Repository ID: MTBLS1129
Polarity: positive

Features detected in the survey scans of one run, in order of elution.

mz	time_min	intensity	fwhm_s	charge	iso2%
145.050	0.56	5.5e3	3	-	-
158.505	0.56	5.3e3	3	-	-
365.007	0.56	3.7e3	2	-	-
354.940	0.56	3.2e3	2	-	-
302.971	0.57	7.8e3	3	-	-
148.043	0.57	3.1e3	2	-	-
320.980	0.57	2.6e3	3	-	-
96.045	0.57	5.0e3	2	-	-
135.028	0.58	3.2e3	2	-	-
258.946	0.59	5.0e3	4	-	-
193.002	0.59	1.1e4	4	-	-
308.091	0.59	6.0e3	3	-	-
324.047	0.59	5.0e3	2	1	-
205.021	0.60	1.0e4	3	-	-
272.967	0.60	9.0e3	3	-	-
295.064	0.60	6.7e3	3	-	-
357.036	0.60	5.2e3	2	-	-
374.024	0.60	4.4e3	2	-	-
408.999	0.60	3.7e3	2	1	-
120.019	0.60	3.2e3	3	-	-
237.989	0.60	1.2e4	3	-	-
117.519	0.60	6.3e3	3	-	-
108.513	0.60	4.4e3	3	-	-
239.006	0.60	4.0e3	4	-	-
128.951	0.62	1.7e4	207	-	-
404.015	0.62	3.5e3	10	-	-
347.023	0.62	3.0e3	3	-	-
160.986	0.63	4.8e3	5	-	-
229.155	0.64	6.4e3	4	-	-
218.980	0.64	4.5e3	7	-	-
328.951	0.64	3.3e3	3	-	-
276.984	0.65	4.9e3	3	-	-
272.007	0.65	4.0e3	4	-	-
136.507	0.65	3.7e3	3	-	-
230.983	0.65	3.5e3	5	-	-
145.513	0.65	3.0e3	3	-	-
282.119	0.66	1.2e4	3	1	-
150.077	0.66	4.0e3	3	-	-
405.208	0.67	8.4e3	3	1	-
383.017	0.67	3.6e3	3	-	-
247.041	0.67	3.5e3	3	-	-
255.006	0.68	7.1e3	3	-	-
273.041	0.68	5.0e3	4	-	-
288.965	0.68	4.5e3	3	-	-
172.013	0.68	3.9e3	2	-	-
116.511	0.68	2.7e3	3	-	-
269.529	0.68	2.5e3	3	-	-
280.095	0.68	2.5e3	3	-	-
250.025	0.68	6.2e3	3	-	-
334.113	0.68	5.6e3	4	-	-
278.020	0.68	5.3e3	4	-	-
125.516	0.68	4.8e3	3	-	-
221.014	0.68	4.6e3	3	-	-
296.030	0.68	3.9e3	3	-	-
290.135	0.68	3.9e3	3	-	-
320.029	0.68	3.9e3	2	-	-
167.996	0.68	3.7e3	4	-	-
343.020	0.68	3.7e3	3	-	-
84.045	0.68	3.5e3	4	-	-
227.035	0.68	3.3e3	3	-	-
320.946	0.68	3.3e3	5	-	-
209.023	0.68	3.2e3	2	-	-
374.108	0.68	3.2e3	4	-	-
229.976	0.68	3.1e3	3	-	-
223.032	0.68	3.0e3	5	-	-
181.021	0.68	2.7e3	3	-	-
130.050	0.69	1.9e4	4	-	-
232.013	0.69	8.1e3	4	-	-
241.156	0.69	5.5e3	5	-	-
390.071	0.69	3.9e3	4	1	-
374.102	0.69	3.5e3	2	-	-
253.985	0.69	2.9e3	3	-	-
198.025	0.69	2.8e3	4	-	-
237.995	0.69	2.5e3	3	-	-
316.103	0.70	5.7e3	3	-	-
112.978	0.73	4.1e3	11	-	-
182.985	0.73	3.9e3	14	-	-
227.066	0.73	2.7e3	4	-	-
151.035	0.73	3.8e3	14	-	-
218.977	0.74	4.5e3	8	-	-
216.083	0.74	2.7e3	3	-	-
220.023	0.74	3.3e3	7	-	-
272.933	0.76	2.9e3	3	-	-
203.034	0.77	4.9e3	6	-	-
231.907	0.77	2.6e3	6	-	-
145.001	0.77	2.5e3	3	-	-
185.559	0.77	2.6e3	19	-	-
257.979	0.78	4.0e3	10	-	-
241.976	0.78	2.5e3	5	-	-
255.942	0.79	4.2e3	3	-	-
206.048	0.79	8.6e3	5	-	-
118.122	0.79	5.1e3	15	-	-
184.001	0.79	3.0e3	7	-	-
126.994	0.79	2.7e3	3	-	-
213.509	0.81	3.6e3	3	-	-
172.036	0.82	2.9e3	5	-	-
346.018	0.83	8.8e3	6	-	-
203.007	0.83	6.8e3	3	-	-
180.540	0.83	4.0e3	5	-	-
181.025	0.83	3.9e3	4	-	-
397.002	0.83	2.6e3	7	1	-
210.019	0.83	6.3e3	6	1	-
162.529	0.84	1.5e4	6	2	-
313.051	0.84	1.4e4	6	1	-
264.051	0.84	9.2e3	3	2	-
347.039	0.84	7.6e3	6	-	-
192.007	0.84	7.5e3	6	-	-
380.996	0.84	6.3e3	6	1	-
196.986	0.84	5.6e3	6	-	-
364.062	0.84	4.3e3	6	-	-
573.101	0.84	3.1e3	4	1	-
345.001	0.84	2.9e3	6	-	-
405.058	0.84	4.7e3	4	-	-
213.512	0.84	4.0e3	6	-	-
301.075	0.84	3.4e3	9	-	-
399.001	0.84	3.1e3	3	-	-
251.084	0.84	2.9e3	3	-	-
388.067	0.84	2.8e3	6	-	-
283.024	0.85	8.3e3	6	-	-
412.980	0.85	4.7e3	7	1	-
464.095	0.85	5.7e3	3	1	-
280.095	0.86	4.2e3	8	-	-
364.069	0.86	3.6e3	2	-	-
118.066	0.86	5.6e3	2	-	-
91.054	0.87	1.9e4	4	1	-
401.100	0.87	3.3e3	2	-	-
204.062	0.87	5.7e3	4	-	-
317.997	0.87	5.2e3	4	1	-
121.064	0.87	5.1e3	4	-	-
139.990	0.87	3.8e3	4	-	-
349.983	0.87	3.0e3	4	-	-
241.979	0.87	2.6e3	3	-	-
220.026	0.88	4.6e3	5	-	-
299.155	0.88	3.9e3	5	-	-
272.933	0.88	2.7e3	3	-	-
255.945	0.89	4.5e3	7	-	-
236.073	0.89	1.5e4	4	-	-
112.007	0.89	3.4e3	23	-	-
145.001	0.89	2.6e3	4	-	-
126.993	0.90	2.6e3	4	-	-
189.007	0.91	1.0e4	3	-	-
344.058	0.91	7.2e3	6	-	-
233.043	0.91	2.5e3	3	-	-
322.076	0.92	7.4e3	5	-	-
360.025	0.92	6.3e3	6	1	-
279.092	0.92	6.2e3	40	-	-
180.516	0.92	4.6e3	6	-	-
304.065	0.92	3.0e3	6	-	-
216.053	0.92	1.3e4	3	-	-
189.521	0.92	5.2e3	6	-	-
241.976	0.92	2.9e3	5	-	-
132.102	0.93	1.3e4	3	1	-
86.096	0.93	1.1e4	3	1	-
129.980	0.94	2.9e3	2	-	-
248.149	0.94	9.1e3	6	1	-
298.042	0.95	6.8e3	26	-	-
218.977	0.96	3.4e3	4	-	-
220.023	0.96	3.8e3	3	-	-
257.979	0.97	4.7e3	6	-	-
267.056	0.97	4.9e3	5	-	-
148.043	0.97	3.7e3	3	-	-
236.999	0.97	3.5e3	3	-	-
130.031	0.98	5.4e3	3	-	-
218.974	0.98	3.6e3	4	-	-
126.989	0.98	3.3e3	25	-	-
159.149	0.98	2.7e3	4	-	-
257.975	0.99	3.6e3	2	-	-
268.020	1.00	3.4e3	4	-	-
347.149	1.00	7.7e3	3	1	-
301.142	1.00	7.4e3	2	1	-
233.046	1.00	5.3e3	3	-	-
200.077	1.00	4.8e3	4	-	-
275.090	1.00	4.7e3	4	-	-
399.110	1.00	4.2e3	3	-	-
470.186	1.00	3.7e3	3	1	-
318.019	1.00	3.0e3	3	-	-
234.065	1.01	6.7e3	4	-	-
300.005	1.01	5.6e3	4	-	-
319.153	1.01	5.6e3	3	-	-
432.237	1.01	5.4e3	2	1	-
359.042	1.01	3.4e3	4	-	-
364.138	1.01	3.3e3	3	-	-
229.087	1.01	2.7e3	2	-	-
327.054	1.01	4.0e3	6	-	-
141.000	1.02	1.7e4	24	-	-
198.941	1.02	1.3e4	2	-	-
77.039	1.02	1.3e4	3	-	-
88.023	1.02	1.1e4	1	-	-
318.878	1.02	1.1e4	2	-	-
350.836	1.02	8.2e3	2	-	-
220.874	1.02	7.6e3	2	-	-
101.950	1.02	4.3e3	10	-	-
133.104	1.02	4.0e3	3	-	-
428.002	1.02	3.5e3	3	-	-
275.983	1.02	2.8e3	4	-	-
385.129	1.03	7.6e3	6	-	-
170.066	1.03	4.4e3	6	2	-
613.158	1.04	6.9e3	5	1	-
484.116	1.05	4.7e3	5	1	-
326.057	1.05	1.8e4	4	2	-
218.974	1.06	3.6e3	2	-	-
241.976	1.06	2.6e3	4	-	-
236.999	1.08	3.6e3	5	-	-
168.059	1.09	3.6e3	5	-	-
231.907	1.09	3.6e3	3	-	-
165.047	1.09	6.0e3	29	-	-
325.914	1.10	2.5e3	7	-	-
195.963	1.11	4.4e3	43	-	-
189.007	1.11	2.5e3	4	-	-
159.968	1.11	9.4e3	77	-	-
145.001	1.12	3.2e3	19	-	-
218.974	1.12	3.8e3	3	-	-
158.961	1.13	6.6e3	38	-	-
185.023	1.13	5.3e3	30	-	-
272.933	1.13	4.5e3	14	-	-
271.154	1.14	3.5e3	5	-	-
220.166	1.14	2.7e3	7	1	-
271.916	1.14	2.6e3	9	-	-
289.927	1.15	3.6e3	32	-	-
129.979	1.15	3.2e3	13	-	-
218.977	1.16	4.2e3	6	-	-
239.966	1.17	3.2e3	5	-	-
175.049	1.17	2.9e3	3	-	-
208.943	1.18	3.7e3	71	-	-
325.920	1.18	2.9e3	6	-	-
255.010	1.19	2.9e3	28	-	-
218.974	1.20	3.9e3	2	-	-
146.977	1.20	3.0e3	4	-	-
137.970	1.20	2.9e3	32	-	-
126.991	1.21	4.1e3	34	-	-
241.976	1.23	3.2e3	7	-	-
232.927	1.24	5.2e3	25	-	-
153.065	1.24	2.6e3	4	-	-
130.967	1.24	1.3e4	84	-	-
236.999	1.24	3.6e3	5	-	-
257.975	1.25	5.2e3	3	-	-
239.966	1.25	3.4e3	4	-	-
101.950	1.25	2.8e3	15	-	-
290.086	1.25	1.7e4	5	1	-
279.910	1.25	2.5e3	3	-	-
216.086	1.26	2.5e3	4	-	-
279.092	1.26	5.1e3	4	-	-
348.069	1.28	1.0e4	6	1	-
185.023	1.28	5.9e3	3	-	-
112.007	1.28	3.8e3	45	-	-
325.921	1.28	3.0e3	2	-	-
146.976	1.28	2.9e3	9	-	-
325.915	1.28	2.7e3	5	-	-
266.882	1.28	2.5e3	16	-	-
220.166	1.30	2.6e3	3	-	-
218.145	1.30	1.6e4	3	-	-
307.908	1.30	3.0e3	36	-	-
241.976	1.30	3.0e3	3	-	-
316.052	1.31	5.8e3	89	-	-
257.975	1.31	5.5e3	3	1	-
231.907	1.31	4.3e3	4	-	-
182.985	1.32	4.2e3	59	-	-
185.115	1.33	5.1e3	5	-	-
139.987	1.33	4.9e3	61	-	-
272.933	1.33	4.5e3	9	-	-
279.910	1.34	2.7e3	3	-	-
220.023	1.34	4.8e3	23	-	-
226.157	1.34	3.7e3	3	-	-
239.969	1.35	3.5e3	4	-	-
202.014	1.35	3.4e3	26	-	-
218.151	1.36	1.1e4	3	-	-
111.010	1.36	3.8e3	77	-	-
241.983	1.36	3.3e3	7	-	-
255.945	1.36	8.4e3	44	-	-
236.999	1.36	3.4e3	6	-	-
129.981	1.36	3.2e3	8	-	-
325.921	1.36	2.7e3	3	-	-
261.898	1.37	2.5e3	28	-	-
154.990	1.39	5.5e3	174	-	-
218.977	1.39	3.7e3	7	-	-
279.910	1.39	2.5e3	8	-	-
272.936	1.39	4.2e3	2	-	-
255.010	1.39	2.7e3	5	-	-
322.054	1.40	3.7e3	9	-	-
220.023	1.44	2.7e3	2	-	-
135.030	1.46	5.8e3	6	-	-
499.987	1.46	3.6e3	7	-	-
405.003	1.46	3.1e3	7	-	-
284.099	1.47	1.7e4	6	1	-
306.081	1.47	1.5e4	7	-	-
308.047	1.47	9.9e3	11	-	-
234.028	1.47	3.8e3	8	-	-
396.099	1.47	3.5e3	6	1	-
355.072	1.47	3.4e3	7	-	-
239.009	1.47	3.4e3	3	-	-
368.052	1.47	3.3e3	6	-	-
174.993	1.47	2.8e3	6	-	-
260.562	1.47	2.6e3	7	-	-
574.162	1.47	1.7e4	6	1	-
193.003	1.47	1.3e4	7	-	-
429.067	1.47	8.3e3	7	-	-
369.012	1.47	5.3e3	7	-	-
673.082	1.47	4.6e3	5	-	-
464.077	1.47	3.9e3	5	1	14
429.608	1.47	3.8e3	4	-	-
423.013	1.47	3.1e3	7	-	-
120.020	1.47	2.8e3	5	-	-
556.641	1.47	2.6e3	4	-	-
638.109	1.48	1.8e4	4	1	5
422.102	1.48	1.7e4	4	2	-
621.119	1.48	1.5e4	4	1	12
482.998	1.48	8.6e3	7	1	-
205.021	1.48	8.0e3	6	1	-
337.063	1.48	7.7e3	7	1	-
559.580	1.48	6.1e3	3	-	-
156.021	1.48	5.9e3	3	2	-
556.142	1.48	5.7e3	4	2	-
288.063	1.48	4.3e3	6	2	-
356.078	1.48	4.1e3	5	-	-
357.036	1.48	3.9e3	3	1	-
413.086	1.48	3.1e3	6	-	-
159.027	1.48	1.8e4	7	-	-
269.089	1.48	1.3e4	3	1	-
222.040	1.48	1.1e4	5	-	-
309.043	1.48	6.8e3	10	-	-
229.152	1.48	5.4e3	5	-	-
490.060	1.48	2.9e3	4	2	-
414.110	1.48	2.7e3	5	2	-
183.540	1.48	2.6e3	7	-	-
501.010	1.48	2.6e3	4	-	-
412.078	1.49	1.2e4	7	-	-
154.022	1.49	9.4e3	7	-	-
237.989	1.49	9.2e3	7	-	-
370.029	1.49	9.0e3	8	-	-
388.040	1.49	7.4e3	7	-	-
311.032	1.49	3.4e3	4	-	-
239.006	1.49	3.4e3	5	-	-
518.000	1.49	2.8e3	7	-	-
411.054	1.49	2.8e3	7	-	-
141.001	1.52	1.7e4	1	-	-
77.038	1.52	1.3e4	1	-	-
285.102	1.52	1.2e4	1	-	-
198.940	1.52	1.2e4	1	1	-
188.921	1.52	1.1e4	2	-	-
163.028	1.52	1.0e4	1	-	-
318.879	1.52	1.0e4	2	-	-
231.908	1.52	9.3e3	22	-	-
220.875	1.52	7.8e3	2	-	-
100.112	1.52	6.8e3	2	-	-
467.024	1.52	4.8e3	1	-	-
241.976	1.53	3.3e3	4	-	-
241.979	1.54	2.8e3	3	-	-
272.933	1.55	4.1e3	4	-	-
218.977	1.55	3.4e3	3	-	-
218.974	1.57	4.2e3	25	-	-
236.999	1.59	3.5e3	5	-	-
232.927	1.59	5.3e3	34	-	-
325.915	1.59	2.7e3	4	-	-
139.988	1.60	4.1e3	21	-	-
241.979	1.60	3.1e3	3	-	-
255.010	1.60	2.7e3	9	-	-
239.969	1.60	3.4e3	11	-	-
216.086	1.61	2.7e3	4	-	-
137.970	1.61	2.7e3	46	-	-
129.979	1.62	3.2e3	6	-	-
239.966	1.63	3.0e3	4	-	-
235.049	1.65	3.7e3	5	-	-
157.104	1.66	2.5e3	5	-	-
274.965	1.67	3.1e3	29	-	-
236.995	1.68	3.0e3	3	-	-
279.907	1.68	2.6e3	8	-	-
146.975	1.68	3.0e3	17	-	-
307.905	1.69	2.9e3	15	-	-
216.089	1.69	2.7e3	4	-	-
137.968	1.69	2.5e3	3	-	-
357.075	1.70	2.9e3	8	-	-
185.559	1.71	3.8e3	51	-	-
128.019	1.71	1.9e4	77	-	-
215.092	1.71	6.4e3	135	-	-
220.026	1.71	6.0e3	3	-	-
79.018	1.72	6.2e3	52	-	-
118.123	1.72	8.9e3	22	-	-
273.955	1.73	1.3e4	53	-	-
220.023	1.73	6.6e3	21	-	-
203.034	1.74	8.6e3	23	-	-
257.979	1.74	6.5e3	54	-	-
218.151	1.74	8.4e3	23	1	-
290.944	1.74	8.4e3	25	-	-
187.055	1.75	5.3e3	52	-	-
325.916	1.75	2.9e3	11	-	-
307.911	1.75	2.7e3	2	-	-
239.962	1.76	3.1e3	2	-	-
160.987	1.76	1.2e4	24	-	-
272.933	1.76	4.7e3	9	-	-
334.029	1.76	4.2e3	3	2	-
162.008	1.76	4.1e3	53	-	-
375.114	1.76	2.6e3	4	1	-
275.077	1.77	8.4e3	3	-	-
112.051	1.77	3.6e3	2	-	-
262.163	1.77	2.8e3	5	-	-
293.075	1.77	4.3e3	4	1	-
134.117	1.78	1.0e4	8	1	-
188.066	1.78	8.9e3	4	-	-
275.073	1.78	8.5e3	2	-	-
239.969	1.79	3.5e3	5	-	-
